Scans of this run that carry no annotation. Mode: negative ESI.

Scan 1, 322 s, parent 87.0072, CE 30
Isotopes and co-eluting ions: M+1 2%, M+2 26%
| m/z | rel. int. |
|---|---|
| 83.846 | 37 |
| 87.007 | 100 |

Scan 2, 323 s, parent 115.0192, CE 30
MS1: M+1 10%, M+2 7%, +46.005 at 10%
| m/z | rel. int. |
|---|---|
| 58.221 | 4 |
| 72.867 | 4 |
| 105.817 | 5 |
| 110.824 | 4 |
| 115.019 | 100 |

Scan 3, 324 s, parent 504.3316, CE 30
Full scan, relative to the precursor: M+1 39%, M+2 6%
| m/z | rel. int. |
|---|---|
| 56.036 | 2 |
| 56.039 | 2 |
| 74.023 | 13 |
| 85.120 | 1 |
| 126.080 | 1 |
| 142.844 | 1 |
| 197.243 | 8 |
| 223.931 | 1 |
| 265.297 | 1 |
| 363.192 | 1 |
| 504.332 | 100 |

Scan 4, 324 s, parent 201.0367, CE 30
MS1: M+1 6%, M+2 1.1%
| m/z | rel. int. |
|---|---|
| 89.023 | 100 |
| 201.037 | 4 |

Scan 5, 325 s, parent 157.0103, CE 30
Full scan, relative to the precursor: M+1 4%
| m/z | rel. int. |
|---|---|
| 89.023 | 100 |
| 89.909 | 1 |
| 90.095 | 2 |
| 100.925 | 3 |
| 114.029 | 6 |

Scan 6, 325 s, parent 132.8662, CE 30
| m/z | rel. int. |
|---|---|
| 69.034 | 1 |
| 113.984 | 1 |
| 115.019 | 1 |
| 132.866 | 100 |

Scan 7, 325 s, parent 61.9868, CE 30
| m/z | rel. int. |
|---|---|
| 61.987 | 100 |

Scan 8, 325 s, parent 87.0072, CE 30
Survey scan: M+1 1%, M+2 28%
| m/z | rel. int. |
|---|---|
| 52.343 | 70 |
| 59.110 | 58 |
| 76.249 | 100 |
| 87.008 | 85 |

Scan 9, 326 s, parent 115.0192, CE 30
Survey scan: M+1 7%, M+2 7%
| m/z | rel. int. |
|---|---|
| 77.253 | 4 |
| 91.332 | 4 |
| 112.096 | 3 |
| 115.019 | 100 |

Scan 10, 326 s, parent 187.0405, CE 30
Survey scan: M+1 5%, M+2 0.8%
| m/z | rel. int. |
|---|---|
| 71.012 | 2 |
| 89.023 | 3 |
| 98.905 | 1 |
| 99.924 | 2 |
| 114.900 | 1 |
| 115.019 | 33 |
| 125.096 | 1 |
| 142.932 | 1 |
| 187.040 | 100 |

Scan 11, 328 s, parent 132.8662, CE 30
| m/z | rel. int. |
|---|---|
| 55.991 | 1 |
| 132.866 | 100 |

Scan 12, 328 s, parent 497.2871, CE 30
| m/z | rel. int. |
|---|---|
| 78.957 | 2 |
| 152.994 | 20 |
| 227.032 | 5 |
| 269.248 | 100 |
| 497.286 | 34 |

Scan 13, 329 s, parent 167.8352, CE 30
| m/z | rel. int. |
|---|---|
| 104.054 | 1 |
| 132.866 | 100 |
| 167.835 | 22 |

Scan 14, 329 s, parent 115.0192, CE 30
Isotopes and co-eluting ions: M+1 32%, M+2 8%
| m/z | rel. int. |
|---|---|
| 55.558 | 13 |
| 63.289 | 16 |
| 71.077 | 15 |
| 81.853 | 15 |
| 82.092 | 13 |
| 115.019 | 100 |

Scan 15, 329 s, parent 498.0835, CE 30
| m/z | rel. int. |
|---|---|
| 55.365 | 100 |
| 55.368 | 36 |
| 124.568 | 31 |

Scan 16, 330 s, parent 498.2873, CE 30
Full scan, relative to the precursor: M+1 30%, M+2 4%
| m/z | rel. int. |
|---|---|
| 498.114 | 1 |
| 498.287 | 100 |
| 498.460 | 1 |
| 498.510 | 1 |

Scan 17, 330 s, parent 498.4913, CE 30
| m/z | rel. int. |
|---|---|
| 498.111 | 1 |
| 498.288 | 100 |
| 498.423 | 1 |
| 498.458 | 1 |

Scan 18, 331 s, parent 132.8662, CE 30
| m/z | rel. int. |
|---|---|
| 58.981 | 1 |
| 59.423 | 1 |
| 62.453 | 1 |
| 83.906 | 1 |
| 122.459 | 1 |
| 132.866 | 100 |

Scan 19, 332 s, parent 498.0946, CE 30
| m/z | rel. int. |
|---|---|
| 498.153 | 1 |
| 498.288 | 100 |
| 498.424 | 1 |
| 498.465 | 1 |

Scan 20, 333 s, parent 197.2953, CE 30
| m/z | rel. int. |
|---|---|
| 69.825 | 100 |
| 80.267 | 91 |
| 126.761 | 82 |

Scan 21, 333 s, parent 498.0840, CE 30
| m/z | rel. int. |
|---|---|
| 55.365 | 100 |
| 55.368 | 34 |
| 124.568 | 29 |

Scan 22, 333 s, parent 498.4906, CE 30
| m/z | rel. int. |
|---|---|
| 55.365 | 100 |
| 55.368 | 38 |
| 124.568 | 36 |

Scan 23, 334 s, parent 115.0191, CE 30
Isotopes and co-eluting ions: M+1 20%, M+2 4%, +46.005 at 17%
| m/z | rel. int. |
|---|---|
| 54.184 | 9 |
| 92.639 | 11 |
| 98.636 | 11 |
| 106.048 | 11 |
| 115.019 | 100 |

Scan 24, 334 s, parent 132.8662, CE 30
| m/z | rel. int. |
|---|---|
| 132.866 | 100 |

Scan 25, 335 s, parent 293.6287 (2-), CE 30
| m/z | rel. int. |
|---|---|
| 62.024 | 1 |
| 70.693 | 1 |
| 73.405 | 1 |
| 80.132 | 1 |
| 96.959 | 2 |
| 130.668 | 1 |
| 151.755 | 1 |
| 201.945 | 1 |
| 263.263 | 1 |
| 293.629 | 100 |
| 439.520 | 1 |

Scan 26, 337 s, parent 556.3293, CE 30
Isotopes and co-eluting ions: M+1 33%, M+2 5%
| m/z | rel. int. |
|---|---|
| 139.078 | 1 |
| 139.091 | 1 |
| 196.978 | 1 |
| 197.000 | 1 |
| 556.329 | 100 |

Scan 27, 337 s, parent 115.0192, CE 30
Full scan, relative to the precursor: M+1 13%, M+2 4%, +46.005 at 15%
| m/z | rel. int. |
|---|---|
| 54.744 | 5 |
| 101.157 | 6 |
| 115.019 | 100 |

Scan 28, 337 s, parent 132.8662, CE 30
| m/z | rel. int. |
|---|---|
| 50.968 | 1 |
| 53.933 | 1 |
| 75.938 | 1 |
| 105.886 | 1 |
| 132.866 | 100 |

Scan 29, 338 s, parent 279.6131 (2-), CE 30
| m/z | rel. int. |
|---|---|
| 51.363 | 1 |
| 53.713 | 1 |
| 65.975 | 1 |
| 69.373 | 1 |
| 69.902 | 1 |
| 69.906 | 1 |
| 91.940 | 1 |
| 96.958 | 35 |
| 106.979 | 1 |
| 113.792 | 1 |
| 137.101 | 1 |
| 279.613 | 100 |
| 343.942 | 1 |
| 352.473 | 1 |
| 380.973 | 1 |
| 409.558 | 1 |
| 462.267 | 17 |
| 463.271 | 3 |

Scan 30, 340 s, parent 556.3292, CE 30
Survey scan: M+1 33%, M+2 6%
| m/z | rel. int. |
|---|---|
| 139.078 | 1 |
| 139.091 | 1 |
| 196.988 | 1 |
| 556.329 | 100 |

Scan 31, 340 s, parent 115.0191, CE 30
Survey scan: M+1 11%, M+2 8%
| m/z | rel. int. |
|---|---|
| 66.570 | 6 |
| 100.963 | 7 |
| 115.019 | 100 |

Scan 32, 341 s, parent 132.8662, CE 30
| m/z | rel. int. |
|---|---|
| 115.020 | 1 |
| 132.866 | 100 |

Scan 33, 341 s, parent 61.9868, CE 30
| m/z | rel. int. |
|---|---|
| 59.060 | 1 |
| 61.987 | 100 |

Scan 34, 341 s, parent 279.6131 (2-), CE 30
| m/z | rel. int. |
|---|---|
| 55.011 | 1 |
| 61.507 | 1 |
| 69.902 | 1 |
| 69.905 | 1 |
| 96.958 | 33 |
| 137.019 | 1 |
| 191.349 | 1 |
| 199.741 | 1 |
| 200.927 | 2 |
| 236.901 | 1 |
| 246.077 | 1 |
| 279.613 | 100 |
| 281.871 | 1 |
| 383.383 | 1 |
| 393.528 | 1 |
| 462.267 | 17 |
| 463.270 | 1 |
| 540.846 | 1 |

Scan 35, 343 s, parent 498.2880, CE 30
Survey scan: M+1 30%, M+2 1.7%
| m/z | rel. int. |
|---|---|
| 197.030 | 1 |
| 462.283 | 1 |
| 498.288 | 100 |

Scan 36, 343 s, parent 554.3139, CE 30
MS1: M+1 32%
| m/z | rel. int. |
|---|---|
| 61.590 | 4 |
| 61.593 | 1 |
| 268.966 | 1 |
| 554.314 | 100 |

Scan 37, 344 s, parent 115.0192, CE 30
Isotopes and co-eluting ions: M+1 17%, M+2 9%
| m/z | rel. int. |
|---|---|
| 50.859 | 7 |
| 61.601 | 8 |
| 62.292 | 6 |
| 67.522 | 7 |
| 69.000 | 7 |
| 81.833 | 7 |
| 115.019 | 100 |

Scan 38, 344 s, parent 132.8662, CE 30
| m/z | rel. int. |
|---|---|
| 101.996 | 1 |
| 113.197 | 1 |
| 132.866 | 100 |

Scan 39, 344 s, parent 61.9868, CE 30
| m/z | rel. int. |
|---|---|
| 61.987 | 100 |

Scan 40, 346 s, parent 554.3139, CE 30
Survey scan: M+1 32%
| m/z | rel. int. |
|---|---|
| 51.508 | 1 |
| 57.215 | 1 |
| 61.590 | 3 |
| 61.593 | 1 |
| 113.355 | 1 |
| 136.939 | 1 |
| 197.296 | 6 |
| 197.320 | 2 |
| 304.211 | 2 |
| 554.313 | 100 |

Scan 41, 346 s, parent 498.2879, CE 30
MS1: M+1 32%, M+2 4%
| m/z | rel. int. |
|---|---|
| 55.365 | 3 |
| 55.368 | 1 |
| 199.639 | 1 |
| 359.693 | 1 |
| 498.288 | 100 |

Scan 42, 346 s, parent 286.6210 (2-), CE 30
| m/z | rel. int. |
|---|---|
| 53.309 | 2 |
| 56.344 | 2 |
| 74.906 | 2 |
| 96.260 | 2 |
| 96.903 | 2 |
| 96.958 | 10 |
| 102.241 | 2 |
| 218.543 | 2 |
| 286.621 | 100 |
| 311.882 | 2 |
| 458.041 | 2 |
| 476.279 | 4 |
| 516.661 | 2 |

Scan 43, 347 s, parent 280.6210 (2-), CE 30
| m/z | rel. int. |
|---|---|
| 70.154 | 1 |
| 70.158 | 1 |
| 82.140 | 1 |
| 96.958 | 14 |
| 101.511 | 1 |
| 280.621 | 100 |
| 464.280 | 7 |
| 465.283 | 1 |

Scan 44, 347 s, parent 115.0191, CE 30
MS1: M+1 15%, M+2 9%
| m/z | rel. int. |
|---|---|
| 51.377 | 8 |
| 63.276 | 9 |
| 63.811 | 9 |
| 96.878 | 8 |
| 115.019 | 100 |

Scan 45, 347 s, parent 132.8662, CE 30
| m/z | rel. int. |
|---|---|
| 72.303 | 1 |
| 85.715 | 1 |
| 132.866 | 100 |

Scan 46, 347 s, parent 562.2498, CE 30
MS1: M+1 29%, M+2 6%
| m/z | rel. int. |
|---|---|
| 482.211 | 2 |
| 482.293 | 100 |
| 482.375 | 1 |

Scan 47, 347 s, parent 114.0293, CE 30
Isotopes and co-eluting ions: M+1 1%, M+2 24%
| m/z | rel. int. |
|---|---|
| 52.055 | 8 |
| 59.023 | 9 |
| 71.023 | 22 |
| 114.029 | 100 |

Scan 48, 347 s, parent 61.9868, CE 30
| m/z | rel. int. |
|---|---|
| 61.987 | 100 |

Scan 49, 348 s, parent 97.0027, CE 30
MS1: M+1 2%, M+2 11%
| m/z | rel. int. |
|---|---|
| 78.957 | 35 |
| 82.932 | 6 |
| 97.003 | 100 |

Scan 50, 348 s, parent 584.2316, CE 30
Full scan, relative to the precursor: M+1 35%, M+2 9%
| m/z | rel. int. |
|---|---|
| 60.008 | 1 |
| 64.914 | 4 |
| 96.958 | 19 |
| 130.834 | 1 |
| 149.985 | 1 |
| 170.064 | 1 |
| 203.988 | 1 |
| 335.735 | 1 |
| 359.312 | 1 |
| 464.283 | 22 |
| 533.822 | 1 |
| 584.232 | 100 |

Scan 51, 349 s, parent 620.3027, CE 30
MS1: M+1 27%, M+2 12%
| m/z | rel. int. |
|---|---|
| 201.074 | 1 |
| 482.293 | 100 |
| 482.377 | 1 |
| 562.249 | 6 |

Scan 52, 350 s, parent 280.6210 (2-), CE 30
| m/z | rel. int. |
|---|---|
| 70.154 | 1 |
| 70.157 | 1 |
| 96.958 | 9 |
| 197.461 | 3 |
| 280.621 | 100 |
| 464.283 | 6 |

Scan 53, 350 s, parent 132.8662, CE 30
| m/z | rel. int. |
|---|---|
| 72.992 | 1 |
| 75.007 | 1 |
| 83.956 | 1 |
| 132.866 | 100 |

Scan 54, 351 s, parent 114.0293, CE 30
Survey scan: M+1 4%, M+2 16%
| m/z | rel. int. |
|---|---|
| 60.856 | 8 |
| 71.023 | 17 |
| 80.685 | 9 |
| 98.360 | 8 |
| 114.030 | 100 |

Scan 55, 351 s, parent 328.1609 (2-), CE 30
| m/z | rel. int. |
|---|---|
| 57.033 | 3 |
| 61.231 | 2 |
| 75.007 | 30 |
| 85.028 | 19 |
| 95.012 | 3 |
| 96.959 | 36 |
| 106.929 | 3 |
| 113.023 | 3 |
| 278.541 | 3 |
| 328.160 | 100 |
| 331.667 | 3 |
| 340.580 | 3 |
| 481.294 | 25 |
| 482.295 | 3 |
| 581.312 | 3 |

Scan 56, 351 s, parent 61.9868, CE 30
| m/z | rel. int. |
|---|---|
| 61.987 | 100 |

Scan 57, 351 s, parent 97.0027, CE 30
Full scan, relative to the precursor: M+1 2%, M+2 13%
| m/z | rel. int. |
|---|---|
| 78.957 | 100 |
| 82.805 | 20 |
| 86.605 | 18 |
| 97.003 | 87 |

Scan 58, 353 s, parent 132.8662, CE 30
| m/z | rel. int. |
|---|---|
| 132.866 | 100 |

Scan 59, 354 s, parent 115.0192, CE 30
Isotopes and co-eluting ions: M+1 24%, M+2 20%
| m/z | rel. int. |
|---|---|
| 56.585 | 9 |
| 60.819 | 8 |
| 61.495 | 7 |
| 115.019 | 100 |

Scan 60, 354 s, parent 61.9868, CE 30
| m/z | rel. int. |
|---|---|
| 61.987 | 100 |

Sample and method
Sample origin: Homo sapiens
Instrument: Thermo Q Exactive Plus Orbitrap
Run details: material: jejunum lumen supernatant; method: HILIC, negative mode; time: time point 18; factor: Time point 18
Data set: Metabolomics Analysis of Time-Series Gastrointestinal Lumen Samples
